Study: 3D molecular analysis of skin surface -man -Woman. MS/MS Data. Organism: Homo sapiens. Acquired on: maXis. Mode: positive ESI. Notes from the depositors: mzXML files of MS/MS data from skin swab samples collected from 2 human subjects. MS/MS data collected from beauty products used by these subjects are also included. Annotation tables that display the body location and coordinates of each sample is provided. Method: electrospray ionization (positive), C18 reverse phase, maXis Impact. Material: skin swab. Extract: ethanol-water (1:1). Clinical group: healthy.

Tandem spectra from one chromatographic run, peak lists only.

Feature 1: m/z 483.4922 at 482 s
• {105.0759, 24}
• {109.0495, 37}
• {171.0960, 29}
• {227.1276, 31}
• {265.0665, 24}
• {294.2099, 37}
• {297.3207, 21}
• {323.2273, 24}
• {373.2384, 31}
• {433.3309, 16}
• {441.1284, 19}
• {442.3413, 22}
• {443.2625, 16}
• {444.2769, 26}
• {445.3556, 22}
• {452.8061, 26}
• {465.2944, 33}
• {465.3717, 18}
• {477.2386, 19}
• {480.1557, 41}
• {480.3170, 39}
• {481.2321, 53}
• {481.2413, 22}
• {481.2758, 100}
• {481.3086, 48}
• {481.3487, 18}
• {481.3599, 28}
• {481.8315, 63}

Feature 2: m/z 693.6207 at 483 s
• {143.0813, 62}
• {184.8856, 59}
• {230.1166, 56}
• {274.2287, 55}
• {283.2450, 55}
• {332.3109, 68}
• {333.9998, 56}
• {335.2557, 62}
• {338.9624, 54}
• {428.0984, 58}
• {526.9722, 62}
• {604.3063, 58}
• {624.7628, 62}
• {641.2441, 62}
• {648.3385, 56}
• {649.9254, 56}
• {660.1571, 59}
• {673.4399, 56}
• {682.2630, 61}
• {682.9388, 92}
• {683.3914, 80}
• {685.2446, 86}
• {688.8278, 87}
• {690.4164, 65}
• {690.9551, 65}
• {691.1068, 73}
• {691.4645, 93}
• {691.9441, 100}

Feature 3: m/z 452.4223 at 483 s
• {141.9672, 17}
• {174.8967, 22}
• {219.2099, 23}
• {220.0621, 22}
• {224.1338, 12}
• {287.7740, 15}
• {288.0977, 17}
• {315.2188, 17}
• {330.2356, 16}
• {335.0480, 21}
• {359.1420, 19}
• {365.1365, 21}
• {365.9393, 13}
• {375.1939, 28}
• {376.0501, 12}
• {381.2973, 100}
• {382.3044, 38}
• {385.1809, 23}
• {403.2795, 35}
• {405.8330, 25}
• {409.2517, 23}
• {413.2670, 19}
• {415.7910, 18}
• {444.3357, 33}
• {449.3017, 33}
• {450.1895, 12}
• {450.2275, 16}
• {450.3120, 19}

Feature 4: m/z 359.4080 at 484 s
• {96.0875, 14}
• {99.8731, 8}
• {111.0449, 11}
• {111.1169, 31}
• {123.1179, 12}
• {139.1478, 14}
• {150.9386, 11}
• {152.1512, 16}
• {159.0990, 11}
• {165.1569, 12}
• {183.1981, 12}
• {187.0644, 13}
• {206.2607, 12}
• {220.9483, 19}
• {227.2515, 8}
• {249.2603, 32}
• {249.7906, 8}
• {251.9401, 9}
• {267.2652, 84}
• {268.2741, 19}
• {269.2783, 12}
• {269.9220, 12}
• {285.2790, 20}
• {316.2155, 11}
• {341.3028, 100}
• {342.0003, 14}
• {342.2996, 24}
• {344.2081, 16}

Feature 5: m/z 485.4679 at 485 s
• {124.8906, 10}
• {157.8890, 46}
• {229.7753, 68}
• {256.1521, 72}
• {294.7081, 59}
• {323.2213, 54}
• {341.2391, 54}
• {352.9081, 62}
• {381.2814, 52}
• {382.8057, 45}
• {400.2357, 51}
• {415.0280, 29}
• {435.1009, 51}
• {438.0655, 45}
• {445.3676, 51}
• {447.1920, 52}
• {453.3061, 71}
• {467.3694, 64}
• {479.8325, 38}
• {482.2766, 43}
• {482.3445, 54}
• {483.2428, 43}
• {483.2734, 55}
• {483.3650, 100}
• {483.4003, 51}

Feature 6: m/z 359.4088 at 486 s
• {95.0856, 28}
• {111.1204, 29}
• {123.1244, 31}
• {125.1286, 26}
• {185.8904, 18}
• {193.2492, 25}
• {201.1767, 34}
• {221.9462, 33}
• {240.9756, 8}
• {249.2530, 7}
• {267.2682, 45}
• {267.3062, 8}
• {278.9142, 34}
• {283.8242, 9}
• {285.2238, 25}
• {285.2839, 44}
• {288.8954, 8}
• {290.0126, 28}
• {312.8697, 22}
• {323.1496, 25}
• {340.1516, 22}
• {341.1763, 15}
• {341.3000, 100}
• {342.3068, 46}
• {342.7697, 8}
• {342.8507, 5}
• {343.7577, 9}
• {357.2245, 30}

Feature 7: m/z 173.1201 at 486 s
• {131.9457, 59}
• {146.0959, 76}
• {168.8650, 81}
• {171.1378, 100}

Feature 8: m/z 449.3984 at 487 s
• {128.9502, 36}
• {158.8780, 40}
• {158.9658, 33}
• {163.1528, 35}
• {197.1384, 24}
• {226.9364, 22}
• {231.8792, 21}
• {235.1484, 40}
• {242.9161, 24}
• {243.0619, 31}
• {243.9437, 36}
• {261.9584, 4}
• {292.8727, 27}
• {339.2234, 32}
• {379.6813, 21}
• {380.6979, 33}
• {381.2949, 100}
• {382.1631, 10}
• {382.2798, 8}
• {382.3381, 38}
• {403.2904, 15}
• {405.7518, 59}
• {426.2465, 37}
• {447.2209, 33}
• {447.2742, 35}
• {447.3146, 33}

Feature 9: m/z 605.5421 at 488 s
• {135.0077, 52}
• {158.9607, 65}
• {204.0827, 53}
• {245.1262, 57}
• {250.1772, 65}
• {263.1578, 70}
• {301.2133, 68}
• {303.0777, 92}
• {381.3271, 78}
• {401.2270, 82}
• {408.3694, 70}
• {418.3257, 58}
• {425.2200, 50}
• {453.2715, 93}
• {472.9044, 52}
• {549.3447, 73}
• {563.1660, 60}
• {581.0619, 58}
• {602.3252, 58}
• {602.4033, 62}
• {602.8723, 67}
• {603.3853, 77}
• {603.4259, 75}
• {603.4360, 47}
• {603.9232, 100}
• {603.9599, 57}

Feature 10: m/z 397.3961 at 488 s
• {145.0993, 39}
• {184.9798, 27}
• {201.0411, 44}
• {214.2351, 27}
• {216.9436, 13}
• {255.0605, 46}
• {255.2131, 55}
• {277.7320, 51}
• {309.2125, 54}
• {325.1951, 44}
• {391.9816, 55}
• {395.2347, 54}
• {395.2824, 45}
• {395.3217, 100}
• {395.3723, 41}

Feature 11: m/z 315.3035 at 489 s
• {157.1695, 12}
• {250.7378, 41}
• {252.0219, 7}
• {272.2445, 37}
• {277.3475, 19}
• {297.2067, 40}
• {312.8764, 29}
• {313.1580, 50}
• {313.2073, 100}
• {313.2672, 39}

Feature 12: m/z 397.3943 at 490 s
• {147.1080, 63}
• {209.1401, 46}
• {215.1833, 71}
• {268.1368, 29}
• {273.0534, 19}
• {327.2444, 100}
• {341.0701, 31}
• {355.2756, 56}
• {375.7528, 96}
• {378.2759, 83}
• {392.1913, 31}
• {395.2000, 63}
• {395.3029, 85}
• {395.3662, 54}

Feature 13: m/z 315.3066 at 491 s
• {132.8643, 70}
• {134.1012, 61}
• {142.9911, 52}
• {145.0616, 100}
• {184.8804, 59}
• {186.1217, 78}
• {203.9102, 61}
• {249.8668, 61}
• {252.8766, 74}
• {257.2815, 78}
• {279.8031, 43}
• {312.1601, 56}
• {313.0044, 63}
• {313.0396, 43}
• {313.3777, 78}

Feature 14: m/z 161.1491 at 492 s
• {116.9726, 72}
• {122.0575, 85}
• {131.1633, 100}
• {133.0829, 71}
• {145.0807, 95}
• {146.0836, 78}

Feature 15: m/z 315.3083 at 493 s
• {146.8162, 29}
• {171.8313, 40}
• {207.9075, 76}
• {226.2271, 49}
• {228.9710, 91}
• {245.1082, 73}
• {268.1175, 49}
• {293.2040, 100}
• {313.2047, 84}
• {313.2470, 98}

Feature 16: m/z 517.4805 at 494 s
• {95.0043, 51}
• {135.0072, 58}
• {199.1472, 59}
• {215.0520, 36}
• {235.1029, 41}
• {247.9357, 31}
• {271.0677, 45}
• {314.9998, 34}
• {315.9894, 48}
• {347.2055, 29}
• {365.0529, 54}
• {371.2726, 35}
• {381.3203, 45}
• {429.2643, 47}
• {440.9529, 54}
• {450.9372, 30}
• {451.2415, 51}
• {468.8898, 58}
• {475.3191, 37}
• {478.0432, 42}
• {481.2988, 28}
• {507.8757, 50}
• {515.2432, 44}
• {515.2837, 40}
• {515.3001, 36}
• {515.3393, 100}
• {515.3930, 93}
• {515.8624, 36}

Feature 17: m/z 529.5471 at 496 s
• {132.9833, 75}
• {133.0866, 74}
• {147.1128, 98}
• {151.9673, 53}
• {157.1199, 74}
• {170.1139, 77}
• {177.1115, 53}
• {188.0975, 95}
• {216.0862, 63}
• {221.1319, 88}
• {226.9428, 79}
• {245.1343, 100}
• {249.2093, 86}
• {286.2905, 44}
• {407.3255, 56}
• {418.8030, 77}
• {424.9461, 67}
• {457.3318, 65}
• {458.8736, 40}
• {458.9290, 35}
• {463.2404, 53}
• {469.3507, 39}
• {485.1918, 68}
• {485.3058, 61}
• {523.3876, 30}
• {527.2917, 61}
• {527.3370, 75}
• {527.4346, 77}

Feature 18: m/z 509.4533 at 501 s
• {203.9070, 41}
• {205.0794, 62}
• {238.1792, 47}
• {308.2028, 51}
• {391.3761, 44}
• {410.9481, 41}
• {413.1333, 53}
• {416.0547, 44}
• {433.8611, 45}
• {439.9129, 42}
• {442.8686, 49}
• {443.3210, 49}
• {444.7887, 55}
• {461.1528, 71}
• {463.8788, 40}
• {467.8001, 55}
• {475.8137, 62}
• {479.9593, 56}
• {489.8184, 40}
• {498.9283, 53}
• {500.3028, 58}
• {500.9973, 46}
• {506.3581, 94}
• {507.3331, 100}
• {507.3724, 44}
• {507.4541, 44}
• {507.6648, 51}

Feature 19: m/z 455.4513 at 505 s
• {109.0994, 67}
• {152.9945, 59}
• {164.9910, 59}
• {187.1001, 73}
• {191.1447, 59}
• {202.9847, 100}
• {297.8873, 77}
• {323.0394, 56}
• {390.1766, 44}
• {414.2589, 58}
• {422.0471, 66}
• {448.9113, 59}
• {450.1771, 91}
• {453.3080, 56}
• {453.3640, 55}
• {453.3799, 70}

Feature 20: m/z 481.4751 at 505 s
• {84.0606, 72}
• {94.1296, 74}
• {152.8640, 39}
• {171.0340, 67}
• {226.9595, 80}
• {274.2047, 33}
• {321.8743, 70}
• {389.2297, 83}
• {413.0970, 65}
• {415.2556, 44}
• {425.0570, 52}
• {433.2604, 100}
• {465.2343, 35}
• {476.8996, 33}
• {478.4043, 57}
• {479.3667, 43}
• {479.3972, 57}

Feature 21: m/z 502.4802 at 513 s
• {132.9920, 35}
• {144.9865, 32}
• {160.9714, 41}
• {226.9630, 36}
• {232.9467, 40}
• {251.1819, 46}
• {261.1116, 30}
• {298.0233, 31}
• {302.1841, 35}
• {308.0759, 30}
• {310.2206, 35}
• {311.2870, 34}
• {329.2369, 32}
• {363.9345, 35}
• {365.2149, 32}
• {408.4171, 52}
• {415.3999, 34}
• {437.2108, 48}
• {453.3599, 35}
• {455.3256, 40}
• {479.2516, 38}
• {484.4014, 45}
• {499.1932, 28}
• {499.3532, 43}
• {499.3888, 100}
• {500.1184, 33}
• {500.3499, 40}
• {500.3848, 79}

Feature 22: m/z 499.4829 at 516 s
• {85.9793, 30}
• {133.0836, 38}
• {144.0771, 46}
• {146.1819, 40}
• {166.0846, 50}
• {226.9515, 100}
• {228.9454, 27}
• {232.1239, 43}
• {276.1515, 54}
• {320.8843, 28}
• {321.2373, 35}
• {354.0257, 44}
• {354.1118, 25}
• {362.9250, 96}
• {363.9261, 32}
• {373.2034, 57}
• {377.2141, 25}
• {385.0380, 31}
• {430.9152, 58}
• {479.3203, 29}
• {483.2755, 38}
• {483.7218, 51}
• {488.8604, 41}
• {496.3100, 36}
• {496.8140, 80}
• {497.3089, 42}
• {497.3593, 40}

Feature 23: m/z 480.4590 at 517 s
• {131.9473, 45}
• {178.1287, 63}
• {231.0970, 82}
• {232.1283, 53}
• {294.1021, 51}
• {303.1110, 63}
• {313.1954, 45}
• {355.1758, 55}
• {358.2727, 100}
• {361.2242, 66}
• {379.2144, 62}
• {404.3683, 36}
• {411.3370, 51}
• {412.3463, 36}
• {414.2031, 60}
• {439.2007, 58}
• {444.3577, 68}
• {477.3483, 41}
• {478.2443, 62}

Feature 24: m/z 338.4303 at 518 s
• {92.0497, 31}
• {109.1505, 31}
• {111.0798, 29}
• {121.1161, 41}
• {124.1171, 28}
• {135.0070, 36}
• {135.1157, 56}
• {136.0054, 26}
• {156.1401, 29}
• {156.9467, 33}
• {165.1635, 29}
• {171.0222, 21}
• {184.8950, 26}
• {200.9159, 22}
• {212.1943, 35}
• {221.2250, 26}
• {223.1976, 26}
• {224.2095, 28}
• {226.2179, 29}
• {271.0002, 26}
• {276.1940, 37}
• {284.2819, 22}
• {297.3287, 26}
• {303.3059, 59}
• {304.3037, 28}
• {321.3113, 100}
• {322.3030, 25}
• {322.3237, 41}

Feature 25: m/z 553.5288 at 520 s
• {158.9599, 44}
• {205.1662, 37}
• {273.0710, 45}
• {295.2290, 48}
• {322.9151, 45}
• {327.9479, 35}
• {381.3289, 38}
• {413.9233, 38}
• {435.9160, 37}
• {482.9116, 41}
• {483.9529, 50}
• {488.3184, 45}
• {488.8503, 42}
• {489.3303, 37}
• {508.8902, 38}
• {509.7614, 46}
• {518.3245, 48}
• {538.4776, 39}
• {542.3959, 38}
• {547.4638, 50}
• {550.3170, 45}
• {550.6270, 76}
• {550.8866, 41}
• {551.2036, 45}
• {551.3457, 100}
• {551.6271, 87}
• {551.6949, 39}
• {551.8444, 72}

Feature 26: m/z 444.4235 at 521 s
• {106.0728, 47}
• {169.1226, 72}
• {197.9736, 53}
• {232.1295, 59}
• {306.8046, 30}
• {308.2248, 50}
• {311.9321, 51}
• {313.9069, 46}
• {331.1702, 33}
• {374.1624, 46}
• {375.0097, 41}
• {379.9546, 38}
• {401.8588, 24}
• {409.3530, 41}
• {434.3096, 42}
• {441.2502, 64}
• {441.3923, 32}
• {442.2776, 42}
• {442.3094, 100}

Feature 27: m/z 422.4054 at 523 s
• {136.0078, 62}
• {179.0887, 54}
• {201.0655, 87}
• {216.9234, 81}
• {218.9196, 50}
• {226.9473, 65}
• {246.1511, 23}
• {261.0625, 96}
• {270.9741, 56}
• {282.1321, 63}
• {306.9129, 46}
• {308.9522, 52}
• {353.2657, 62}
• {353.3217, 63}
• {354.2687, 50}
• {354.8832, 40}
• {358.9207, 56}
• {400.2372, 48}
• {402.2741, 100}
• {404.3122, 62}
• {417.4736, 33}
• {419.3093, 65}
• {419.3501, 81}
• {420.0676, 52}
• {420.8673, 52}

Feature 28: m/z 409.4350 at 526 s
• {134.9679, 52}
• {135.0003, 100}
• {144.0508, 29}
• {217.1040, 44}
• {237.1286, 40}
• {265.9792, 38}
• {270.9677, 55}
• {271.0038, 51}
• {340.9946, 57}
• {366.1006, 55}
• {368.0374, 34}
• {390.8345, 18}
• {403.3648, 19}
• {406.3878, 39}
• {407.1905, 57}

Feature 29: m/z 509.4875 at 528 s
• {204.0740, 24}
• {223.1241, 24}
• {242.9219, 24}
• {315.0020, 18}
• {375.9444, 21}
• {393.1521, 40}
• {409.1574, 22}
• {421.7837, 17}
• {425.1825, 22}
• {428.1955, 19}
• {441.2478, 31}
• {471.5633, 18}
• {483.9198, 30}
• {506.1218, 25}
• {506.2427, 11}
• {507.2102, 41}
• {507.3214, 100}
• {507.3792, 61}
• {507.7922, 24}

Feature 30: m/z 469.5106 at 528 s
• {211.1644, 60}
• {226.9480, 93}
• {265.9679, 96}
• {329.2478, 78}
• {336.8339, 78}
• {357.1898, 24}
• {370.2903, 29}
• {392.4265, 76}
• {409.3265, 69}
• {414.7108, 73}
• {414.8080, 22}
• {425.9995, 64}
• {426.1596, 56}
• {428.3767, 98}
• {449.2256, 69}
• {453.3981, 71}
• {466.4265, 73}
• {467.0584, 58}
• {467.1702, 67}
• {467.2606, 78}
• {467.3552, 100}
